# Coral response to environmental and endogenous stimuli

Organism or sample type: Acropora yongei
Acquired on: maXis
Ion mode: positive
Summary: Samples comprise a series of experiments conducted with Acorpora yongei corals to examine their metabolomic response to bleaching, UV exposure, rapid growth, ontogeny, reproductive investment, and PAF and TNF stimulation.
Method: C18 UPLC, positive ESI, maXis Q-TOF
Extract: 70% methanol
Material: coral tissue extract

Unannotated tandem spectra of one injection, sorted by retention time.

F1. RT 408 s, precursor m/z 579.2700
158.9614:15 184.0723:100 188.0661:14 270.3271:21 301.1388:44 367.1394:14 375.0985:15 385.1284:13 447.2571:14 469.1696:14

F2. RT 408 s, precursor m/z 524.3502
104.1062:47 125.0023:6 183.0585:6 184.0719:100 185.0763:8 258.1089:6 288.9237:7 341.3012:23 342.3068:5 506.3605:15

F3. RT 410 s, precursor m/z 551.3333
156.1012:79 171.0355:77 174.9540:91 178.9648:79 215.9534:80 223.0800:100 270.3117:76 354.8502:71 438.4116:77 549.3220:76

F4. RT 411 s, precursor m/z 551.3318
107.9725:63 184.0759:100 203.1017:71 207.0403:66 239.0024:68 241.9651:79 280.9034:63 347.2560:68 490.2932:93 506.3305:65

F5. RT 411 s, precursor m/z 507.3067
124.0746:95 138.9561:96 181.0829:88 301.0210:90 341.0681:86 355.8269:90 370.2700:100 392.9171:88 441.2179:86 505.2384:98

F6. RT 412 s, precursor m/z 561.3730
220.9304:77 285.0983:76 288.9251:100 319.2510:97 352.9085:94 359.8853:90 372.1796:77 393.2919:82 477.2621:95 489.8306:74

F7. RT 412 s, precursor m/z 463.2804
128.0473:62 135.0150:100 194.9321:74 208.1098:66 216.1005:78 249.1189:66 254.9353:87 270.3245:60 364.0921:65 379.2234:67

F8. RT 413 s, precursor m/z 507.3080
104.1031:63 155.0684:68 175.0434:100 179.1005:76 184.0806:89 223.0977:63 281.0757:84 293.1747:72 361.2519:65 505.3123:77

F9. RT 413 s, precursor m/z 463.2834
107.9658:80 191.0716:100 206.1241:73 209.0805:71 221.1194:76 224.9177:79 262.9144:67 305.1705:85 325.0291:72 337.1562:68

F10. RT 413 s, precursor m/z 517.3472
125.0936:82 168.0657:90 178.1005:78 196.1223:84 273.1808:100 333.1340:85 366.8700:90 379.2489:79 471.1538:82 473.2945:79

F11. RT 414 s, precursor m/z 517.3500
129.0211:100 222.9484:89 250.9328:93 356.2374:77 384.2404:82 405.1985:81 425.2548:79 429.2904:93 434.2404:95 447.8822:89

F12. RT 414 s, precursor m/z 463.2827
111.0434:100 153.0498:95 175.0719:93 194.9334:75 219.1198:90 256.9744:76 274.9129:78 303.1599:95 307.1510:88 337.1512:78

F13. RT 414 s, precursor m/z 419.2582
95.0823:58 104.1048:67 112.0481:70 155.0679:100 171.0599:61 253.0431:63 293.1330:87 297.2806:72 371.2023:60 389.2540:63

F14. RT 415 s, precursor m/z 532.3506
50.9357:9 104.1061:32 105.1105:9 184.0723:9 239.1243:10 429.2610:9 473.2978:100 474.2992:16 475.3113:14 529.3328:8

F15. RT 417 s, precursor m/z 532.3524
103.0520:6 104.1067:26 146.9779:7 200.9569:4 295.1889:5 361.2825:4 473.3014:100 474.3028:27 475.3105:6 489.2521:4

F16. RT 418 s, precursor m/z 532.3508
104.1072:16 193.0793:10 206.0410:10 225.1085:12 267.1324:10 308.9260:11 442.5040:12 473.2968:100 473.3648:18 474.3025:41

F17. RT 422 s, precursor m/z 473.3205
242.9128:63 257.1511:59 262.1602:68 293.1752:100 300.0783:59 329.8661:90 348.2534:68 377.2098:62 384.8823:60 397.2397:74

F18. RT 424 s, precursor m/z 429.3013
90.9904:83 113.0579:88 158.9653:76 197.0714:77 214.0189:89 219.9258:85 222.9435:100 294.9258:86 361.2297:74 371.2001:83

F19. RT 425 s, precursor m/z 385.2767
121.0997:90 137.0923:80 222.0471:65 275.1454:80 287.1243:85 291.0732:100 304.8757:87 318.9055:52 383.1976:50 383.3963:75

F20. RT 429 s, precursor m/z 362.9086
98.0512:76 107.9672:92 120.9549:79 121.0688:100 149.0270:73 221.9844:75 260.2075:71 298.2328:73 317.1906:69 319.2141:69

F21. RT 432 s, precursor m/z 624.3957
107.9719:10 184.0728:100 288.9302:13 297.2399:11 323.2836:9 341.1617:10 354.9245:10 360.2119:10 389.8556:9 411.2063:10

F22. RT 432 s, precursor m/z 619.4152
123.0430:44 128.9513:35 184.0723:100 209.0715:43 262.9172:35 262.9398:41 265.2652:37 349.1740:45 392.2760:35 603.3815:44

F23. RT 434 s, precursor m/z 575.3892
184.1670:92 226.9488:97 247.1303:80 301.1302:85 304.9167:85 309.1187:85 490.2338:82 518.2832:86 528.3262:86 547.3364:100

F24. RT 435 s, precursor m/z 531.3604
133.9781:100 194.9350:96 228.9078:69 243.9494:79 293.0486:96 325.1116:59 336.9187:73 469.3713:60 473.3031:66 529.3102:63

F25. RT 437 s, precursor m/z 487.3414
155.0710:63 175.1462:79 183.0452:62 200.9596:100 220.9243:62 292.8819:68 319.1361:68 385.3076:85 424.8502:64 485.2499:71

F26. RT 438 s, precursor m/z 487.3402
174.8963:91 201.1686:79 203.0416:80 227.1471:84 256.2710:100 270.8573:91 291.8715:74 359.1523:76 432.3492:66 450.2587:87

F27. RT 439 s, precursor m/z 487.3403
111.0480:75 149.0173:100 192.9524:86 219.0616:84 253.1706:68 308.8774:70 311.2990:81 313.1488:75 315.1771:89 377.8086:76

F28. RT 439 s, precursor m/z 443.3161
95.0865:78 184.0752:94 220.9301:78 230.1622:100 261.1844:82 287.2080:79 374.2196:97 376.3130:84 381.3179:85 420.3007:81

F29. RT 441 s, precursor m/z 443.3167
109.0686:60 119.0885:54 175.0749:53 185.1295:52 191.1100:56 200.1589:53 201.1258:67 345.1065:73 408.3261:100 441.1989:51

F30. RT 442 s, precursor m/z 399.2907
101.0617:54 123.1185:46 125.0583:61 131.0096:54 143.0677:56 194.9372:100 293.1650:50 303.1406:56 357.2427:49 361.2752:55

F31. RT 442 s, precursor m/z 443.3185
133.1045:89 149.0953:95 149.1342:74 159.1251:96 217.0430:70 223.1041:78 227.1802:76 229.0197:100 229.0799:74 231.0118:71

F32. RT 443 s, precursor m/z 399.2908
109.0982:53 113.0937:57 123.0414:68 125.0607:100 139.0052:59 143.0680:55 244.0436:70 256.0677:58 289.1651:51 359.2511:55

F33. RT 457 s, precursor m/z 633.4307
177.1166:19 184.0727:100 240.0704:17 317.1058:18 352.8924:20 365.1474:16 378.3380:18 413.2438:19 624.2139:20 631.4045:19

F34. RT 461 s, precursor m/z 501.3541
158.9579:100 181.1197:61 199.0681:46 226.9479:52 296.3455:61 349.4051:63 356.0169:46 391.1422:66 408.1978:52 451.8726:57

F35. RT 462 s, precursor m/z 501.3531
183.1124:56 226.9467:100 235.0671:48 267.0968:53 283.0844:57 283.8786:49 293.9077:67 330.2452:45 365.1356:80 497.1053:51

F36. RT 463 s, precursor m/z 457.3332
123.0410:92 123.1182:79 167.0738:90 226.9518:77 252.8888:100 264.9253:87 313.2156:79 331.2260:92 375.2404:76 411.2593:84

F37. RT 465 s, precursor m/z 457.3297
133.0604:68 135.0513:81 139.0374:60 167.0737:72 188.0628:63 194.9338:57 253.0974:71 331.2112:100 370.2335:81 429.3036:64

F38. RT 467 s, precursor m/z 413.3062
91.0529:82 126.1352:75 135.0814:100 166.0566:81 187.1034:79 217.0981:87 253.2020:66 329.2475:97 339.2202:81 351.2039:72

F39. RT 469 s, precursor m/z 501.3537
158.9641:71 207.0572:79 223.0656:66 226.9583:100 239.0881:88 279.1578:80 354.1765:72 375.4496:100 430.2666:68 434.2097:68

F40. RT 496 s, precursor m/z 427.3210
121.0997:60 139.9664:65 145.0695:63 151.0677:60 158.9645:75 183.0671:64 185.0813:100 220.9394:68 388.2789:60 410.7236:83

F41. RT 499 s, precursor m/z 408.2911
106.0741:19 123.0611:17 136.0713:17 150.0885:17 164.1046:41 173.0956:16 193.1491:19 221.1692:24 250.1770:100 251.1800:16

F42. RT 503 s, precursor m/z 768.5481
184.0723:100 245.0333:21 248.1240:19 278.8954:21 362.9344:48 489.0554:19 599.8796:20 634.8715:21 670.4533:19 766.4620:19

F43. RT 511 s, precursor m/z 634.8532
90.9752:21 226.9528:100 349.2973:18 362.9286:48 390.3162:18 424.8952:25 531.3591:18 535.3992:18 536.4219:18 597.4623:19

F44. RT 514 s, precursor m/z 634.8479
90.9791:14 124.9959:13 135.0054:13 143.0700:15 226.9505:100 295.1138:15 302.9257:15 362.9237:32 498.8959:19 632.4705:13

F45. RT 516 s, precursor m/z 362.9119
158.9622:45 159.9669:31 199.0294:29 226.9518:100 233.1587:35 281.1767:31 294.9537:28 321.0205:33 361.2001:49 361.2377:28

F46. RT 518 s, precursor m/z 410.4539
125.1384:100 143.0344:62 162.9329:59 186.2203:73 186.9896:81 214.2521:80 243.2897:64 269.0623:53 376.3099:53 406.8688:61

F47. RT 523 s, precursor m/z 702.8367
143.0838:18 158.9632:21 226.9487:100 337.1225:17 349.1364:18 362.9231:29 445.3295:20 472.3456:17 527.3327:20 571.3857:19

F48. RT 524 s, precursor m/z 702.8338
158.9623:14 163.0369:18 226.9522:100 308.2869:16 311.0466:15 337.1713:14 362.9302:40 394.1912:15 403.2396:15 430.9185:14

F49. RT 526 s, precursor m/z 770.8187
184.0748:100 185.0737:20 200.9512:17 226.9503:44 288.9189:17 304.9066:19 362.9297:99 427.8460:15 705.3690:18 768.6047:35

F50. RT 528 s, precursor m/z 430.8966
158.9615:100 159.0364:18 224.1126:19 236.9230:13 239.7743:11 251.0913:13 261.1394:18 313.1981:13 371.1920:15 429.3330:13

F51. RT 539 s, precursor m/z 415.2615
125.0561:66 137.9631:47 150.1298:53 151.1292:18 173.0225:60 191.0277:100 287.2327:44 296.1480:46 338.7454:35 413.2927:28

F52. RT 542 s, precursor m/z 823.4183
226.9454:16 232.8971:13 294.9294:13 436.9507:13 590.4451:14 687.4814:100 688.4844:26 689.4858:15 756.4713:13 759.5342:13

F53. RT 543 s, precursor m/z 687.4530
158.9639:45 169.9956:64 226.9518:100 229.1122:38 293.1060:39 295.1538:44 362.9326:39 391.3239:38 417.3266:38 490.3606:39

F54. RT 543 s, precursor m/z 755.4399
226.9483:14 307.2908:15 336.9290:14 362.9439:16 379.9538:16 417.9123:18 687.4762:100 688.4752:19 689.4828:15 691.6966:15

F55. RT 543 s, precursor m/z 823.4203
158.9642:28 226.9460:25 687.4771:100 688.4858:22 689.4658:32 689.4974:28 735.4765:26 755.4813:24 756.4922:23 821.5930:26

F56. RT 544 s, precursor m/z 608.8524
163.0771:15 171.1028:15 200.9509:100 226.9544:16 253.1004:15 291.8738:15 354.9393:14 367.1303:15 473.3174:22 556.4381:14

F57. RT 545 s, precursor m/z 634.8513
109.0620:18 127.0752:16 158.9611:25 211.0525:18 226.9484:100 229.9559:19 250.1733:21 294.9339:18 477.3450:19 633.2879:16

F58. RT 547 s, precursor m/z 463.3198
149.0901:79 158.9561:90 163.0647:100 190.9204:68 215.0972:74 234.0857:69 237.1068:73 407.2053:94 461.2321:84 461.3175:73

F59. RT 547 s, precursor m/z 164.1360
91.0530:12 107.0702:15 120.0815:29 121.0819:26 134.0961:61 135.1038:100 136.1115:10 146.0946:15 148.1125:9 149.1180:39

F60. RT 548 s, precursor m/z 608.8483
200.9503:100 201.9507:20 226.9503:32 308.1118:22 336.9300:30 390.2925:20 418.2916:20 444.3653:25 500.3855:21 505.3929:20
